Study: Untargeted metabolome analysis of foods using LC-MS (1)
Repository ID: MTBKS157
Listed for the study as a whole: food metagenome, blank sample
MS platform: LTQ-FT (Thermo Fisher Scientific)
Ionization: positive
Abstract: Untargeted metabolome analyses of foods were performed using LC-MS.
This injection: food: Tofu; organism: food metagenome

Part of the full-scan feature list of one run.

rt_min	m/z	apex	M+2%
30.62	507.695	8.3e4	-
30.62	634.367	6.5e4	-
30.62	507.896	5.9e4	-
30.62	507.495	5.5e4	-
30.62	634.117	4.9e4	-
30.62	508.097	2.4e4	-
30.74	922.929	5.3e4	-
30.74	791.226	4.1e4	-
30.74	922.761	3.4e4	-
30.74	791.368	3.2e4	-
30.74	791.511	2.9e4	-
30.74	791.082	2.4e4	-
31.02	535.015	4.8e4	-
31.05	534.764	4.3e4	-
31.13	391.087	2.8e4	-
31.13	378.139	2.4e4	-
31.57	434.165	5.5e4	-
31.83	615.561	2.5e4	-
31.87	726.351	2.5e4	-
31.94	378.139	3.4e4	-
31.97	261.144	2.2e4	-
32.01	298.097	8.6e4	4
32.08	565.202	2.3e4	-
32.12	615.561	8.3e4	-
32.12	615.310	5.8e4	-
32.12	616.062	2.9e4	-
32.39	609.265	1.0e5	5
32.39	205.096	5.8e4	-
32.39	440.910	2.2e4	-
32.42	849.195	3.5e4	-
32.42	849.395	3.5e4	-
32.42	707.830	3.4e4	-
32.42	849.596	3.3e4	-
32.42	707.998	2.6e4	-
32.53	601.260	7.0e4	3
32.53	565.166	2.2e4	-
32.62	406.164	6.1e4	4
32.65	783.260	3.0e4	-
32.76	579.170	6.2e4	4
32.76	391.087	3.9e4	-
